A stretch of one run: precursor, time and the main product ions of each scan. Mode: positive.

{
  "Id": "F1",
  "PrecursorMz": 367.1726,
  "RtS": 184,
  "mz_values": [99.0827, 109.0703, 118.0751, 123.1178, 181.0735, 228.1652, 246.1143, 247.1279, 263.0987, 285.1613, 307.1059, 307.1523, 308.1551, 309.1767, 346.1838, 365.1506, 365.1877, 367.1745],
  "intensity_values": [41, 56, 52, 48, 36, 36, 58, 131, 36, 41, 56, 518, 42, 92, 38, 86, 86, 1000]
}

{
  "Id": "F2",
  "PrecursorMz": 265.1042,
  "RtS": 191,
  "mz_values": [132.9415, 145.1219, 181.0678, 183.1758, 192.9777, 221.0320, 224.1594, 247.1777, 265.1013],
  "intensity_values": [152, 100, 81, 97, 68, 63, 118, 66, 1000]
}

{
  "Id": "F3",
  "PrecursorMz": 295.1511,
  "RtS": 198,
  "mz_values": [91.0533, 126.0878, 133.1014, 149.1389, 158.9696, 175.9782, 196.0489, 213.0620, 216.0527, 229.0778, 235.1326, 236.1376, 238.1310, 259.1706, 273.1632, 277.2162, 293.2137, 295.1478],
  "intensity_values": [60, 48, 62, 62, 85, 44, 75, 44, 56, 79, 91, 50, 56, 44, 79, 66, 44, 1000]
}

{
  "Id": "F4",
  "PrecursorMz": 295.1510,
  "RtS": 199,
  "mz_values": [76.9273, 83.0486, 84.0883, 133.0985, 135.9902, 136.0780, 163.1125, 181.0788, 214.0674, 229.1332, 235.1318, 247.0733, 250.1539, 252.1296, 275.1933, 277.2860, 285.8871, 295.1483],
  "intensity_values": [142, 119, 115, 235, 127, 142, 119, 115, 131, 150, 423, 127, 185, 135, 146, 131, 115, 1000]
}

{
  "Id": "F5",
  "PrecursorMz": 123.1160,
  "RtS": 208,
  "mz_values": [80.0503, 81.0690, 120.0862, 123.1145],
  "intensity_values": [103, 271, 96, 1000]
}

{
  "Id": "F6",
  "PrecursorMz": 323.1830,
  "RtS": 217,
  "mz_values": [79.0554, 95.0471, 107.0842, 119.0886, 123.1179, 131.0821, 149.0903, 163.1457, 181.1578, 187.1456, 205.1586, 263.1637, 265.1410, 266.1015, 279.7007, 296.7139, 321.2458, 323.1840],
  "intensity_values": [85, 85, 77, 75, 66, 83, 46, 45, 54, 80, 76, 353, 96, 43, 47, 70, 43, 1000]
}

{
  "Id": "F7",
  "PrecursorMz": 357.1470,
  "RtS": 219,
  "mz_values": [85.0665, 119.0867, 123.1164, 125.0909, 175.1466, 179.1385, 187.1528, 201.1667, 254.2049, 255.2190, 309.2484, 313.1708, 314.1805, 320.2318, 332.1925, 333.1868, 355.2664, 357.1466],
  "intensity_values": [52, 81, 52, 68, 124, 52, 54, 66, 59, 58, 56, 65, 65, 54, 161, 76, 164, 1000]
}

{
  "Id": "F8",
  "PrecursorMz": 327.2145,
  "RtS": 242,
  "mz_values": [89.0615, 95.0812, 98.1014, 107.0802, 113.0265, 123.1129, 133.0865, 165.0867, 191.1768, 208.1768, 233.0691, 239.1460, 264.1293, 307.2308, 325.1591, 325.1978, 325.2695, 327.2128],
  "intensity_values": [79, 90, 65, 65, 92, 81, 114, 74, 55, 67, 65, 53, 81, 83, 166, 51, 51, 1000]
}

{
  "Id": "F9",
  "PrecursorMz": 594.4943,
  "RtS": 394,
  "mz_values": [133.0861, 311.2947, 312.2987, 549.4396, 594.4940],
  "intensity_values": [66, 1000, 188, 108, 783]
}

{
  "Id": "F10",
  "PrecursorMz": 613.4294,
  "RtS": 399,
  "mz_values": [95.0867, 413.2462, 469.3136, 611.4136, 613.4283],
  "intensity_values": [6, 14, 13, 12, 1000]
}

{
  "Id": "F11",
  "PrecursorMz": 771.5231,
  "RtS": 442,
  "mz_values": [146.0990, 227.1968, 228.2059, 311.2954, 363.1527, 413.2513, 457.2777, 458.2776, 487.3263, 545.3288, 546.3331, 571.3371, 573.3550, 683.4700, 767.5641, 768.5715, 769.5563, 771.5237],
  "intensity_values": [9, 21, 17, 8, 9, 15, 24, 10, 12, 68, 22, 12, 17, 10, 13, 37, 29, 1000]
}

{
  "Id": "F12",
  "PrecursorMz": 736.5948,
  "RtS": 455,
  "mz_values": [117.0889, 143.1062, 175.1331, 184.0742, 199.1690, 227.2000, 228.2041, 311.2985, 367.3569, 736.5941],
  "intensity_values": [17, 22, 15, 21, 16, 314, 36, 23, 18, 1000]
}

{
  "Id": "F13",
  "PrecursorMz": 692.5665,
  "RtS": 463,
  "mz_values": [81.0697, 89.0602, 111.1196, 143.1057, 199.1674, 227.2005, 228.2030, 229.2059, 311.2961, 552.5367, 689.4477, 689.5103, 692.5698],
  "intensity_values": [20, 14, 18, 19, 27, 316, 51, 17, 59, 18, 21, 13, 1000]
}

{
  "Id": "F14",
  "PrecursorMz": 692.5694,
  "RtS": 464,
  "mz_values": [109.1015, 143.1069, 227.1996, 228.2036, 255.2300, 283.2580, 299.2494, 311.2940, 313.2714, 321.2528, 689.4547, 692.5664],
  "intensity_values": [17, 33, 370, 51, 30, 32, 18, 16, 19, 15, 32, 1000]
}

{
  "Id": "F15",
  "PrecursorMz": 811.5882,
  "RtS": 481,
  "mz_values": [117.0902, 171.1374, 184.0721, 199.1693, 200.1741, 227.2036, 255.2383, 256.2346, 283.2597, 297.2426, 309.2769, 310.2755, 311.2896, 352.1830, 807.6473, 808.6573, 809.6506, 811.5910],
  "intensity_values": [9, 27, 7, 31, 18, 17, 12, 12, 9, 9, 45, 9, 37, 8, 25, 83, 164, 1000]
}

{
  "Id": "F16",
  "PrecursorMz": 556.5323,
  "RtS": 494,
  "mz_values": [95.0838, 124.0852, 125.1323, 240.2692, 252.2716, 266.2805, 270.2789, 271.2860, 284.2943, 288.2868, 520.5124, 521.5071, 536.5063, 538.5190, 539.5221, 540.5267, 556.5309],
  "intensity_values": [41, 45, 45, 82, 117, 82, 238, 67, 140, 59, 224, 54, 102, 1000, 355, 62, 439]
}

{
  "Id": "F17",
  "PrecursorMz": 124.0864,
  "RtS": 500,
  "mz_values": [110.1856, 124.0868],
  "intensity_values": [97, 1000]
}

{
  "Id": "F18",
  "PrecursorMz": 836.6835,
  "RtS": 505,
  "mz_values": [227.1999, 228.2044, 255.2299, 256.2345, 283.2625, 284.2687, 309.2784, 310.2851, 832.7177, 833.7278, 834.6694, 836.6823],
  "intensity_values": [375, 44, 91, 18, 134, 25, 188, 41, 37, 27, 129, 1000]
}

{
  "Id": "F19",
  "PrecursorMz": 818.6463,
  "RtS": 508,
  "mz_values": [227.2001, 228.2044, 309.2783, 310.2815, 814.6110, 815.6150],
  "intensity_values": [1000, 158, 847, 183, 211, 111]
}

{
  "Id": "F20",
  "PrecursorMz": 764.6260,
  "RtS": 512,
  "mz_values": [227.2005, 228.2041, 255.2309, 256.2359, 283.2626, 284.2672, 764.6252],
  "intensity_values": [940, 170, 1000, 144, 964, 163, 579]
}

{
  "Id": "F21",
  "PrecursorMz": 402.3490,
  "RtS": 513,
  "mz_values": [81.0704, 85.1024, 109.0651, 121.0653, 124.0552, 136.0514, 137.0590, 138.0645, 139.0669, 143.0853, 149.0597, 150.0599, 163.0748, 177.0894, 205.1200, 349.6567, 400.3626, 402.3481],
  "intensity_values": [24, 23, 33, 78, 33, 147, 431, 81, 24, 19, 29, 31, 23, 215, 25, 22, 29, 1000]
}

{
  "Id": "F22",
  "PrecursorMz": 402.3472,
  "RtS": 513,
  "mz_values": [79.0552, 108.0605, 109.0697, 110.0698, 121.0644, 123.0427, 136.0532, 137.0592, 137.1260, 138.0661, 149.0596, 150.0656, 163.0762, 173.1042, 177.0896, 178.0962, 191.1028, 402.3477],
  "intensity_values": [18, 14, 27, 17, 28, 30, 135, 241, 21, 138, 26, 35, 19, 17, 284, 21, 13, 1000]
}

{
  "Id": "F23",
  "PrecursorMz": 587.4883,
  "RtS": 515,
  "mz_values": [83.0847, 199.1697, 227.2007, 228.2043, 255.2324, 256.2352, 283.2636, 284.2692, 311.2935, 524.5103, 566.5081, 566.5388, 567.5199],
  "intensity_values": [99, 164, 542, 87, 1000, 155, 243, 88, 78, 182, 40, 60, 57]
}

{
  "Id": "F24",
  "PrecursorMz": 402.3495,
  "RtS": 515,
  "mz_values": [105.0690, 115.0552, 117.0707, 121.0641, 136.0529, 137.0588, 147.1179, 151.1457, 152.9505, 177.0920, 255.2370, 382.4060, 382.6678, 383.4073, 399.3677, 400.3587, 400.4277, 402.3476],
  "intensity_values": [69, 125, 102, 84, 148, 285, 69, 69, 127, 377, 81, 71, 127, 137, 79, 242, 69, 1000]
}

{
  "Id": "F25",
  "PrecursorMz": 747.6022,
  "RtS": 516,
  "mz_values": [199.1692, 200.1745, 227.2013, 228.2054, 255.2325, 283.2629, 284.2669, 311.2947, 312.2984],
  "intensity_values": [548, 51, 1000, 147, 263, 862, 149, 411, 118]
}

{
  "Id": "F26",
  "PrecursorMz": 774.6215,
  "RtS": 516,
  "mz_values": [227.1995, 228.2043, 309.2791, 310.2823, 311.2942, 770.5860, 771.5872],
  "intensity_values": [1000, 137, 850, 165, 98, 310, 181]
}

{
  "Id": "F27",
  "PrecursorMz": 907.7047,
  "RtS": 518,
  "mz_values": [227.1997, 228.2030, 255.2307, 256.2343, 283.2619, 284.2655, 311.2932, 312.2960],
  "intensity_values": [683, 112, 1000, 158, 907, 168, 631, 127]
}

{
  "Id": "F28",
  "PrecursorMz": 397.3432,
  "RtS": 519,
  "mz_values": [81.0733, 81.1167, 83.0865, 97.0625, 109.0665, 125.1306, 143.0827, 147.0808, 159.0706, 167.0728, 193.1997, 252.1880, 253.1959, 272.2097, 327.2660, 395.3186, 395.3721, 397.3458],
  "intensity_values": [28, 30, 53, 103, 78, 79, 42, 39, 33, 40, 31, 35, 61, 30, 50, 46, 76, 1000]
}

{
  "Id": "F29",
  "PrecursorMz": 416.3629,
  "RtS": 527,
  "mz_values": [123.0780, 135.0819, 150.0666, 151.0743, 152.0773, 163.1117, 177.0889, 191.1073, 205.1209, 416.3644],
  "intensity_values": [135, 86, 135, 1000, 84, 42, 142, 232, 73, 709]
}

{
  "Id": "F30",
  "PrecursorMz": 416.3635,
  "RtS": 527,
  "mz_values": [123.0800, 150.0665, 151.0743, 152.0774, 177.0909, 191.1054, 205.1197, 416.3624],
  "intensity_values": [60, 99, 758, 43, 113, 122, 47, 1000]
}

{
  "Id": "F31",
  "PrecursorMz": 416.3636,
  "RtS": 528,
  "mz_values": [150.0671, 151.0745, 152.0773, 177.0902, 191.1060, 205.1218, 416.3635],
  "intensity_values": [66, 624, 94, 62, 126, 68, 1000]
}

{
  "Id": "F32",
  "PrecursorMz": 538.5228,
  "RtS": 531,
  "mz_values": [82.0652, 236.2387, 252.2677, 264.2692, 265.2710, 282.2799, 502.4996, 520.5092, 521.5118],
  "intensity_values": [42, 140, 95, 1000, 188, 117, 60, 369, 105]
}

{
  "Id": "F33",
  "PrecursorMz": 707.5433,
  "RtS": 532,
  "mz_values": [190.1236, 227.1982, 228.2022, 245.1130, 255.2355, 283.2609, 304.1551, 311.2825, 426.2949, 462.2825, 463.2933, 703.5223, 704.6041, 705.6053, 707.5452],
  "intensity_values": [7, 11, 11, 6, 7, 18, 7, 5, 6, 9, 5, 5, 126, 55, 1000]
}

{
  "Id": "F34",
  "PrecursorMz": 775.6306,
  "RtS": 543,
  "mz_values": [227.2001, 228.2027, 255.2302, 256.2361, 283.2616, 284.2626, 311.2943, 312.2980],
  "intensity_values": [1000, 165, 990, 159, 875, 124, 874, 172]
}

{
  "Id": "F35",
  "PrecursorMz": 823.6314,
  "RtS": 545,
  "mz_values": [79.0538, 147.1138, 227.2005, 255.2356, 256.2336, 283.2668, 307.2598, 309.2773, 310.2799, 311.2917, 541.3663, 603.0914, 819.6740, 820.0032, 820.6033, 820.6866, 821.6924, 823.6287],
  "intensity_values": [5, 6, 11, 34, 17, 11, 8, 18, 13, 7, 10, 6, 18, 6, 6, 112, 64, 1000]
}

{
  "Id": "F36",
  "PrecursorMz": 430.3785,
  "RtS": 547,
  "mz_values": [135.0769, 164.0824, 165.0901, 166.0944, 177.0927, 205.1191, 303.2329, 428.3943, 430.3773],
  "intensity_values": [40, 106, 1000, 108, 58, 96, 53, 51, 915]
}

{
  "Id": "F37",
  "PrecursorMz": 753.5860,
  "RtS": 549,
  "mz_values": [121.1058, 284.2640, 751.4657, 753.5842],
  "intensity_values": [5, 8, 5, 1000]
}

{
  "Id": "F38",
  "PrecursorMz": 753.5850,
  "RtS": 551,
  "mz_values": [255.2298, 750.6320, 753.5838],
  "intensity_values": [6, 6, 1000]
}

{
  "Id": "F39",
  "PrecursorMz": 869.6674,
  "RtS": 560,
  "mz_values": [283.2618, 284.2642, 593.2822, 613.4296, 865.7180, 866.7107, 867.7196, 869.6686],
  "intensity_values": [59, 27, 5, 14, 8, 10, 5, 1000]
}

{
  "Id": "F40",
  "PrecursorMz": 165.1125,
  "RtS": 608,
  "mz_values": [81.0431, 83.0615, 107.0577, 124.0889, 148.0855, 149.0894, 165.1113],
  "intensity_values": [86, 332, 69, 273, 197, 130, 1000]
}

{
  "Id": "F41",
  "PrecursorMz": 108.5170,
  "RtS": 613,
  "mz_values": [88.0025, 96.0106, 97.0093, 98.0138, 106.0132],
  "intensity_values": [85, 79, 421, 274, 1000]
}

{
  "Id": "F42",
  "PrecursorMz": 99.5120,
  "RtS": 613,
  "mz_values": [83.9962, 87.0047, 88.0045, 89.0048, 89.9497, 92.9476, 96.0095, 97.0093],
  "intensity_values": [98, 182, 422, 100, 69, 58, 60, 1000]
}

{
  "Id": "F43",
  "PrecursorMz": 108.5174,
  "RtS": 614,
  "mz_values": [77.9977, 87.0012, 94.0077, 96.9460, 97.0086, 99.9480, 103.9570, 105.0012, 106.0160],
  "intensity_values": [613, 613, 302, 255, 1000, 189, 245, 368, 255]
}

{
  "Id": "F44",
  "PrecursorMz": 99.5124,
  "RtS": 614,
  "mz_values": [76.9353, 87.0042, 88.0054, 89.0001, 91.9533, 96.0116, 97.0094, 97.0446, 98.0056],
  "intensity_values": [42, 167, 196, 45, 43, 45, 1000, 78, 258]
}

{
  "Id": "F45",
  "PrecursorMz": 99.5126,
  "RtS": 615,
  "mz_values": [87.0047, 88.0042, 89.0049, 94.0285, 96.0091, 97.0089, 98.0064],
  "intensity_values": [888, 475, 142, 142, 592, 1000, 296]
}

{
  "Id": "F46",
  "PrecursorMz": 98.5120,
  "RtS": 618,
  "mz_values": [82.9957, 86.9995, 96.0107],
  "intensity_values": [195, 145, 1000]
}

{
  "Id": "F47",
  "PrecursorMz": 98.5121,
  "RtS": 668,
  "mz_values": [77.9977, 87.0047, 88.9543, 93.9107, 95.0119, 96.0097, 97.0080],
  "intensity_values": [107, 1000, 114, 52, 110, 672, 135]
}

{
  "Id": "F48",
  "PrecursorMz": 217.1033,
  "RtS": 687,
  "mz_values": [87.0446, 106.0301, 212.9448, 217.1041],
  "intensity_values": [91, 143, 107, 1000]
}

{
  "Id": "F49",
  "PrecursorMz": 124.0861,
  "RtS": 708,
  "mz_values": [81.0691, 83.0611, 124.0872],
  "intensity_values": [137, 144, 1000]
}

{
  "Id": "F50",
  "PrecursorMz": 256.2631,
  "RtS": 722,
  "mz_values": [227.1637, 256.2628],
  "intensity_values": [46, 1000]
}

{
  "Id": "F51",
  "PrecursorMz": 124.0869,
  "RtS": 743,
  "mz_values": [90.9480, 124.0861],
  "intensity_values": [150, 1000]
}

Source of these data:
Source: Homo sapiens
Acquired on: maXis
Material: feces (swab extract)
Extract: 90% ethanol
Study: AMG 500 09202016
MassIVE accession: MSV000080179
